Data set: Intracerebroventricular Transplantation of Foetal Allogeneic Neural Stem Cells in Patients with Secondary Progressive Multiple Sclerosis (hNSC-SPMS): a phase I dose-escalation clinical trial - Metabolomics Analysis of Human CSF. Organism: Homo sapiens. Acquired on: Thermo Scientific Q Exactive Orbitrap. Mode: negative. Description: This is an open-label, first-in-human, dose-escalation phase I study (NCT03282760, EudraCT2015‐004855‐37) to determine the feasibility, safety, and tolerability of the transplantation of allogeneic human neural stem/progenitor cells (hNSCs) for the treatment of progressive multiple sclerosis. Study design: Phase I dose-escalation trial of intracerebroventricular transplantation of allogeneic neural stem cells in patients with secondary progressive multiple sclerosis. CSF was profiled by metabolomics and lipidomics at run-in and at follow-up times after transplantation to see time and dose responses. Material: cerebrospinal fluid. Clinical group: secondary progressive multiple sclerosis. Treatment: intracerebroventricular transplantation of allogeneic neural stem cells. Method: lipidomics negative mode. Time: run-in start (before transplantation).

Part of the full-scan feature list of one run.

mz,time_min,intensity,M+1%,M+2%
231.143,4.78,8.7e3,-,-
225.161,4.78,8.4e3,-,-
240.124,4.78,7.7e3,-,-
198.124,4.78,7.7e3,-,-
253.156,4.78,7.1e3,-,-
191.128,4.78,6.4e3,-,-
396.972,4.78,5.9e3,-,-
581.105,4.79,2.8e4,43,-
597.100,4.79,1.4e4,-,-
240.161,4.79,8.7e3,-,-
247.054,4.79,7.2e3,-,-
438.831,4.79,7.0e3,-,-
595.102,4.80,3.2e4,-,-
449.044,4.80,2.5e4,31,-
410.988,4.80,1.1e4,-,-
279.172,4.80,1.0e4,-,-
392.074,4.80,1.0e4,-,-
657.159,4.80,9.9e3,-,-
194.118,4.80,9.2e3,-,-
165.019,4.80,9.2e3,-,-
491.091,4.80,8.3e3,-,-
417.323,4.80,7.0e3,-,-
331.959,4.80,6.6e3,-,-
169.123,4.80,5.9e3,-,-
523.081,4.80,5.2e4,33,-
389.292,4.80,3.5e4,-,-
673.099,4.80,2.4e4,-,-
232.966,4.80,1.1e4,-,-
449.062,4.80,9.2e3,-,-
150.988,4.80,9.1e3,-,-
352.982,4.80,8.4e3,-,-
243.197,4.80,7.4e3,-,-
671.100,4.81,4.7e4,-,-
200.892,4.81,2.2e4,-,-
144.102,4.81,8.5e3,-,-
207.088,4.81,7.6e3,-,-
235.145,4.81,7.5e3,-,-
260.141,4.81,7.4e3,-,-
282.995,4.81,7.4e3,-,-
803.161,4.81,7.3e3,-,-
611.133,4.82,1.2e4,-,-
730.179,4.82,1.1e4,70,-
669.121,4.82,1.1e4,54,-
163.889,4.82,9.8e3,-,-
278.872,4.82,9.6e3,-,-
285.271,4.82,9.4e3,-,-
743.194,4.82,9.2e3,-,-
210.066,4.82,9.2e3,-,-
674.129,4.82,8.7e3,-,-
223.120,4.82,7.3e3,-,-
299.051,4.82,6.7e3,-,-
233.130,4.82,6.2e3,-,-
674.098,4.82,1.1e4,-,-
525.134,4.82,9.6e3,-,-
520.105,4.82,8.5e3,-,-
250.120,4.82,7.8e3,-,-
582.142,4.82,7.4e3,-,-
449.098,4.83,8.2e3,-,-
507.085,4.83,7.8e3,-,-
180.066,4.83,7.1e3,-,-
139.050,4.83,5.6e3,-,-
267.197,4.84,8.7e3,-,-
186.157,4.84,7.9e3,-,-
505.052,4.85,1.1e4,-,-
194.118,4.85,7.6e3,-,-
184.061,4.85,7.1e3,-,-
217.109,4.85,7.0e3,-,-
434.949,4.85,6.8e3,-,-
285.208,4.85,1.1e4,-,-
129.091,4.86,6.9e3,-,-
298.247,4.87,9.3e3,-,-
364.961,4.87,8.0e3,-,-
196.879,4.87,7.1e3,-,-
198.897,4.88,3.4e4,-,-
240.866,4.88,1.0e4,-,-
221.067,4.88,7.4e3,-,-
183.066,4.88,6.0e3,-,-
196.901,4.88,2.9e4,-,-
316.891,4.88,8.1e3,-,-
211.170,4.89,9.4e3,-,-
236.104,4.89,6.6e3,-,-
144.044,4.90,6.4e3,-,-
202.144,4.90,6.2e3,-,-
285.271,4.93,6.8e3,-,-
1379.992,4.93,6.6e3,-,-
636.996,4.93,6.1e3,-,-
